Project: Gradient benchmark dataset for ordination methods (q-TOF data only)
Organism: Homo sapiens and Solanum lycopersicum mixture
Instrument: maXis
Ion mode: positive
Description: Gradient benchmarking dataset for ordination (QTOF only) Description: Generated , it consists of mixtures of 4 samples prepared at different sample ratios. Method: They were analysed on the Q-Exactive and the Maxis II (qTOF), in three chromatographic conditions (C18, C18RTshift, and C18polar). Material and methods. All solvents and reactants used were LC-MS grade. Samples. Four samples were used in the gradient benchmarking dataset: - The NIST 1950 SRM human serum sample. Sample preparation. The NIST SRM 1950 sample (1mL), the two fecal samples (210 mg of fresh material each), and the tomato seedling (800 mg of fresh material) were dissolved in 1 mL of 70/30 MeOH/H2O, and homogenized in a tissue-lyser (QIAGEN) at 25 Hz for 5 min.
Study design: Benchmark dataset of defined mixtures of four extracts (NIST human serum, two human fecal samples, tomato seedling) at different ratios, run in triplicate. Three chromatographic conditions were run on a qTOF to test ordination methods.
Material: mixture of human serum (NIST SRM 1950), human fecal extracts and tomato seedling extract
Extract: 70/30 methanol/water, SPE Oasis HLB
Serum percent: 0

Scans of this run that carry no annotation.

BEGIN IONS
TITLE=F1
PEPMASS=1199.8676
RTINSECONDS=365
415.2820 100
416.2854 25
807.5725 12
433.2928 7
808.5763 6
417.2892 3
END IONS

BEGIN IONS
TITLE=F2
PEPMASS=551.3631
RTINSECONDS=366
180.1021 100
136.1124 23
259.1812 17
181.1051 11
426.2763 6
301.1919 3
260.1835 3
300.1843 2
END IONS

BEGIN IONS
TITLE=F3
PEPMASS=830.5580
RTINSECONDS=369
299.2579 100
440.2771 52
422.2652 21
300.2614 12
441.2822 10
379.2272 9
268.2641 7
216.0633 6
155.0126 4
422.2275 3
423.2688 3
229.0442 3
198.0518 3
299.1933 2
442.2810 2
173.0210 2
END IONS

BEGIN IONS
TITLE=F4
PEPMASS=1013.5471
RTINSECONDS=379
353.1719 100
354.1765 17
187.1092 16
622.0411 9
299.2503 9
462.2631 8
173.0779 8
205.1041 7
544.3118 7
300.2467 7
419.2264 7
97.0252 7
147.0705 6
155.0710 6
271.1077 6
465.3043 6
684.3436 6
371.1803 6
414.2526 6
664.1989 5
457.7026 5
481.1102 5
169.1333 5
423.1971 5
464.1792 5
465.1719 5
506.9653 5
263.1114 5
415.1165 5
END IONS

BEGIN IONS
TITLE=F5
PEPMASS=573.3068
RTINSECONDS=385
313.2743 100
314.2776 18
155.0094 14
98.9839 4
335.0760 4
239.2387 4
315.2828 3
261.0381 3
173.0215 3
END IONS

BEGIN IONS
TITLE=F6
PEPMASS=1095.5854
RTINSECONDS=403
539.2871 100
239.2365 29
540.2903 28
313.2742 11
541.2900 8
190.9993 7
240.2389 5
537.3043 4
209.0128 4
257.2479 3
314.2770 2
END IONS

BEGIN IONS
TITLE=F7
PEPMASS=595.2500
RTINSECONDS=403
595.2431 100
300.9884 53
282.9789 44
264.9688 24
331.2145 22
313.2036 18
201.0100 13
369.2313 9
535.2263 8
240.9656 8
577.2328 8
246.9591 7
375.0225 7
387.2402 6
219.0138 6
332.2176 6
357.0140 6
182.9991 5
242.9805 5
161.0107 5
370.2419 4
295.1954 4
467.2079 4
283.9859 4
204.9456 4
144.9831 3
265.9735 3
493.2122 3
142.9991 3
266.9668 3
301.9888 3
258.9837 3
162.9907 3
302.9868 3
203.0177 3
98.9774 3
END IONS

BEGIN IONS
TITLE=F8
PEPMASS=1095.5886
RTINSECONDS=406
539.2869 100
537.3033 40
540.2921 29
239.2362 27
538.3079 13
313.2734 11
190.9982 6
541.2853 6
240.2393 5
209.0096 3
314.2777 3
127.0385 2
111.0443 2
END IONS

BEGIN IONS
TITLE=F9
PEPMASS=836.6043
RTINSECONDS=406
836.6008 100
253.1950 30
834.4663 11
147.1187 10
261.2192 8
833.4621 7
157.0998 6
818.5950 6
211.1490 5
239.2353 5
595.2447 5
155.0694 5
243.2094 5
270.1127 5
613.2714 5
414.3408 4
374.9840 4
114.0950 4
225.1624 4
301.1424 4
173.0965 4
213.1668 4
263.2412 4
313.2782 4
378.2166 4
361.2343 4
367.3001 4
819.5783 4
232.0186 4
127.1119 4
281.1878 4
832.6179 4
262.2238 4
467.2085 4
496.2557 4
396.2090 3
END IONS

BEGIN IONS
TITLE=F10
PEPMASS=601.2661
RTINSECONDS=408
601.2607 100
270.9838 13
228.9710 3
289.0040 3
365.1835 3
185.1392 2
345.0249 2
599.2421 2
275.2069 2
93.0746 2
157.1072 2
166.9878 2
283.2868 2
287.1490 2
335.2126 2
125.0941 2
168.9622 2
314.2021 2
333.2026 2
596.2507 2
167.0982 2
202.0957 2
371.2402 2
365.7466 2
451.2077 2
104.0327 2
329.2554 2
377.2332 2
155.0697 2
479.1380 2
599.2089 2
303.3095 2
193.1120 2
182.1280 2
272.9789 2
428.3050 2
END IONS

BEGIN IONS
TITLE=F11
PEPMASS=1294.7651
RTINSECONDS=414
1294.7550 100
416.3524 16
398.3408 7
255.2119 6
838.6144 5
423.2685 5
155.0712 5
273.2221 4
417.3551 3
839.6138 3
405.2616 3
387.2529 3
261.2181 2
677.3704 2
399.3446 2
173.0767 2
213.1201 2
695.4739 2
274.2275 2
262.2208 1
125.0589 1
424.2737 1
145.0507 1
1276.7347 1
400.3426 1
185.1301 1
151.1098 1
199.0923 1
144.1389 1
217.1077 1
820.6028 1
1276.7992 1
145.0999 1
156.0781 1
121.1043 1
1162.6946 1
END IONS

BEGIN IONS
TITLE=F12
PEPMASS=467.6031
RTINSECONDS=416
189.1262 100
149.0954 67
275.1522 40
190.1306 24
175.1118 20
150.0984 13
203.1431 11
239.1301 11
257.1384 10
121.1012 8
276.1596 6
151.0782 6
411.3644 6
109.1011 5
455.9752 5
309.2529 5
174.1087 4
215.1743 4
412.3725 4
176.1105 4
190.0447 4
231.1806 3
187.0755 3
189.8101 3
202.1366 3
97.0632 3
181.0823 3
218.1719 3
98.9735 3
187.1106 3
295.1404 3
188.0174 3
399.7917 3
325.2590 3
133.0334 3
188.1251 3
END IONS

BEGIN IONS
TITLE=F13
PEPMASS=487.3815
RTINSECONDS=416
313.2719 100
275.1529 89
314.2775 48
257.1418 23
239.1267 21
315.2786 17
416.3520 17
485.3254 15
98.9823 14
147.1162 14
149.0144 14
155.0037 13
123.0795 13
195.1227 12
312.0902 12
131.0057 12
250.2535 12
295.1786 11
258.1425 11
109.1022 11
293.1659 11
137.1324 10
367.1598 10
395.9755 10
173.0996 10
440.8706 9
250.0828 9
313.2325 9
219.0748 9
251.1539 9
289.1752 9
320.9992 9
251.0445 9
419.1890 9
END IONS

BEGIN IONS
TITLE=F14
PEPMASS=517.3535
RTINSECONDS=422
517.3496 100
156.1365 11
286.0276 8
318.0481 6
459.2428 6
515.3771 5
251.0218 5
313.2760 5
121.0681 4
333.1460 4
515.3293 4
157.1006 4
211.1309 4
279.1457 4
337.2715 3
258.0350 3
249.1644 3
460.2455 3
427.2368 3
177.0087 3
215.9899 3
208.0293 3
250.1837 3
324.9887 3
263.2093 3
479.7935 3
375.0442 3
225.0518 3
447.0561 3
194.9993 3
231.0285 3
514.3366 3
128.0631 3
266.0123 2
461.3407 2
END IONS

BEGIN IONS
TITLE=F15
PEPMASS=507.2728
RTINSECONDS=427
195.0025 100
313.2721 81
507.2670 65
176.9924 45
433.2334 14
269.0378 13
184.0733 12
415.2285 10
196.0079 8
416.2200 7
489.2639 7
95.0843 6
434.2363 5
504.3884 5
369.2100 4
308.9470 4
190.9573 4
136.0741 4
447.3372 4
467.2079 4
229.0009 4
136.9290 4
177.9971 4
504.3495 4
83.0816 4
135.1128 4
239.2466 4
505.3458 4
257.2520 4
314.2577 4
460.1665 4
207.1405 3
310.9413 3
353.2559 3
496.3265 3
149.1044 3
END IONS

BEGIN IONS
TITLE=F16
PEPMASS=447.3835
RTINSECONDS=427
149.0949 100
189.1276 87
203.1413 15
175.1099 13
419.1689 10
150.0977 7
190.1279 7
437.1858 6
420.1793 6
121.1011 6
174.1091 5
217.1948 5
411.3519 5
135.1164 4
148.0614 4
77.0367 4
401.1582 4
273.2229 4
137.1393 4
119.0861 4
331.2202 4
204.1448 4
355.1870 4
188.1166 4
154.1232 4
317.1700 4
161.0951 3
338.1421 3
424.1830 3
161.1255 3
213.0457 3
188.0817 3
95.0847 3
109.0902 3
147.1140 3
175.1494 3
END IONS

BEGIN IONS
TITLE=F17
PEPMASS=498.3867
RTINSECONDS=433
236.1476 100
184.0709 46
237.1510 15
496.3469 10
104.1056 9
185.0791 7
240.1034 7
480.3722 6
257.0100 6
173.1285 6
317.1790 5
314.2788 4
495.3326 4
157.1227 4
425.1683 4
118.0691 4
137.0574 4
258.1173 4
175.1490 4
479.3024 4
442.3356 4
181.0821 4
335.1965 4
197.1300 4
221.1246 4
218.1439 4
195.1817 4
337.2727 4
227.1095 4
290.1130 3
163.0822 3
182.1055 3
214.1276 3
475.1121 3
230.2009 3
398.9925 3
END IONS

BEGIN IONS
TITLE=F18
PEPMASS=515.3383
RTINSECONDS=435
515.3315 100
497.3230 53
498.3246 20
513.3568 6
263.2377 6
479.3106 5
499.3380 5
513.3051 4
480.3086 4
123.1171 4
340.2924 3
459.2461 3
95.0473 3
158.9975 3
304.0611 3
496.3858 3
297.1024 3
273.0803 2
457.2677 2
93.0543 2
499.1693 2
308.2280 2
320.8525 2
243.0855 2
247.2364 2
263.0906 2
305.2426 2
133.1039 2
161.1365 2
207.9778 2
264.9765 2
161.0811 2
199.1421 2
213.0992 2
244.9592 2
303.1897 2
END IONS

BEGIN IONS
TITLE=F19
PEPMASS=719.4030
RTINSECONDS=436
719.3966 100
491.2617 23
469.2058 9
492.2684 6
470.2092 3
307.2243 3
251.1286 2
193.1231 2
243.0891 2
469.2860 2
191.1831 1
211.1374 1
127.0367 1
215.1774 1
309.2359 1
717.4542 1
133.0928 1
163.1460 1
203.0594 1
518.2792 1
367.1740 1
218.1939 1
183.0651 1
609.2710 1
493.2739 1
407.1611 1
163.1105 1
699.4991 1
227.1473 1
447.2040 1
717.4017 1
601.2260 1
113.0917 1
94.8949 1
294.2140 1
393.1991 1
END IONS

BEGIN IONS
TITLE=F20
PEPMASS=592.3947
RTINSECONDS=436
217.1292 100
592.3866 64
199.1187 23
320.1388 16
182.0927 12
158.0842 12
367.2798 11
218.1322 11
157.0998 10
261.0952 8
200.1029 7
183.0942 5
319.1941 3
368.2776 3
121.0660 3
574.3912 3
115.0841 3
171.1261 2
242.1520 2
528.3885 2
154.1010 2
243.0673 2
301.1534 2
217.0781 2
195.1373 2
140.0810 2
113.0707 2
286.1393 2
END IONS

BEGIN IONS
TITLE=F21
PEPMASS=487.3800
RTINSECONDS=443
487.3746 100
204.9806 16
337.2019 9
319.1906 8
242.9978 7
473.1917 6
186.9672 6
168.9555 5
355.2093 5
419.1772 5
150.9518 4
413.1816 4
338.1991 4
121.1037 4
161.1340 4
484.3452 3
242.9647 3
321.2728 3
190.9727 3
187.0370 3
420.1817 3
228.9789 3
485.3432 3
159.1158 3
192.9613 3
204.9545 2
273.1282 2
176.9906 2
455.1812 2
337.1657 2
392.2331 2
181.0918 2
91.0552 2
139.1094 2
224.9849 2
392.9273 2
END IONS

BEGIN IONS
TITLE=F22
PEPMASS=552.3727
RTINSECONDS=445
151.0740 100
191.1060 37
205.1267 26
152.0782 16
163.0749 14
177.0832 12
413.3351 11
219.1332 10
414.3424 10
145.1042 9
137.1314 8
228.9771 8
217.1223 8
190.9614 7
451.2026 7
205.0837 7
210.9650 7
489.3152 7
212.9835 7
507.3200 7
199.1423 6
206.1160 6
507.2314 6
133.0913 6
165.0897 6
297.0419 6
164.0755 6
251.0751 6
323.1567 6
195.9719 6
283.0861 6
477.2563 6
143.0869 6
194.9510 6
231.1350 6
235.0542 6
END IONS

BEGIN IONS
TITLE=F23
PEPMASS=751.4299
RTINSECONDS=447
751.4194 100
491.2606 18
501.2251 9
193.1253 7
283.1507 4
492.2511 4
104.1046 3
171.1211 3
145.1010 3
307.1638 3
502.2311 2
180.1014 2
441.2940 2
307.2220 2
243.2157 2
185.0411 2
334.1482 2
269.1174 2
321.2432 2
396.0040 2
135.1189 2
83.0463 2
326.1756 2
287.1280 2
180.0821 2
522.3522 2
299.1787 2
317.2124 2
155.0662 2
407.3279 2
111.0777 2
381.6739 2
309.1689 2
146.0255 2
602.0710 2
732.3896 2
END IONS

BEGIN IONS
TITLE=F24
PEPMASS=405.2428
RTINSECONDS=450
112.9998 100
169.0255 88
149.1338 12
145.1004 12
119.0864 10
105.0715 9
137.0550 8
201.1613 8
160.1211 7
225.0101 7
191.1072 7
294.9024 6
93.0679 6
403.3272 6
183.1232 6
215.1389 6
387.2144 6
161.1376 6
339.2137 6
138.0901 6
263.1626 6
95.0815 6
204.1815 6
385.3459 5
403.2725 5
266.9283 5
121.1031 5
329.2459 5
390.3164 5
175.1495 5
188.1256 5
205.0882 5
260.2441 5
241.1872 5
END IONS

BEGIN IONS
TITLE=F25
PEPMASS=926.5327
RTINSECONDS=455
484.2201 100
371.1385 91
597.3016 48
668.3464 33
456.2351 28
343.1396 25
372.1434 23
739.3724 21
274.0838 20
485.2226 18
598.3046 17
171.1123 16
242.1492 14
669.3383 12
313.1864 12
313.2257 12
486.2222 12
467.1998 12
430.2690 12
811.4180 12
438.2140 11
341.2208 11
412.2574 11
384.2151 10
491.2633 10
495.2862 10
513.3184 10
483.2825 10
631.2693 10
853.5042 10
653.4054 9
570.3308 9
839.5040 9
736.4299 9
754.4505 9
424.2483 9
END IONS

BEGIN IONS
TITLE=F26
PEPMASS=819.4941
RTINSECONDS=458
491.2601 100
233.1867 29
622.0281 28
569.2853 28
817.4679 26
257.1835 24
252.2625 23
166.1395 23
416.1028 22
816.6187 22
200.1607 21
155.0717 21
559.0083 21
551.2946 20
492.2633 19
659.3551 19
125.1010 19
417.2647 19
528.4086 19
531.2289 19
607.4222 19
298.1002 18
337.2549 18
173.1159 18
407.0608 18
408.2760 18
359.1498 18
427.1216 18
640.4630 18
518.3195 18
153.0729 17
309.1124 17
425.2095 17
598.4227 17
190.0829 17
347.2289 17
END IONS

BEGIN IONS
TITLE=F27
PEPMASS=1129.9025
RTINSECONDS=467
359.2935 100
360.2980 29
341.2839 25
323.2739 15
149.1328 9
342.2889 8
195.1382 5
245.2231 5
377.3081 5
249.1858 4
209.1550 4
361.3021 4
324.2762 4
263.1977 4
135.1166 4
235.1682 4
205.1934 4
177.1629 4
223.1690 3
151.1473 3
163.1489 3
205.1590 3
217.1935 2
277.2146 2
181.1173 2
END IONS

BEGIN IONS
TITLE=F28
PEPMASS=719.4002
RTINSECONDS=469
719.3956 100
441.1726 19
519.2951 8
717.3788 4
442.1712 3
323.2729 3
359.2906 2
520.2932 2
491.2677 2
259.2058 2
335.2557 1
360.2926 1
497.3098 1
261.2172 1
223.0916 1
557.3441 1
121.0992 1
281.1749 1
147.1175 1
341.2807 1
243.0790 1
163.1459 1
151.1116 1
257.1358 1
209.1550 1
105.0719 1
131.0872 1
130.0865 1
245.2178 1
521.2949 1
119.0857 1
171.1154 1
324.2704 1
137.0961 1
195.1420 1
492.2612 1
END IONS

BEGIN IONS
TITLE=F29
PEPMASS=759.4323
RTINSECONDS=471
759.4252 100
535.2866 15
465.2070 14
337.2695 6
155.0724 6
757.4406 4
466.2082 4
295.1492 4
743.4135 4
365.1354 4
135.1115 4
281.1795 3
507.2425 3
218.9977 3
597.3859 3
743.3558 3
536.2841 3
105.0747 3
294.2168 3
397.2217 3
624.9977 2
483.2222 2
177.0919 2
624.1770 2
508.0616 2
317.9359 2
345.1306 2
702.4088 2
331.1871 2
362.2036 2
END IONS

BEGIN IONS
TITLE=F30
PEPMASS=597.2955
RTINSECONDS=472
227.0703 100
286.1435 48
312.1585 32
201.0560 28
199.0741 26
169.0637 22
228.0714 21
112.0766 18
197.0592 14
512.2023 12
159.0433 12
287.1465 10
260.1303 8
202.0556 8
175.0374 7
313.1687 7
141.0690 6
310.1376 6
135.0418 6
173.0608 6
161.0653 5
470.2595 5
221.1521 5
164.0896 5
399.1200 5
197.1374 5
253.0826 5
597.2911 4
241.0859 4
285.1650 4
223.1482 4
223.0815 4
165.1047 4
251.0710 4
338.1645 4
279.1125 4
END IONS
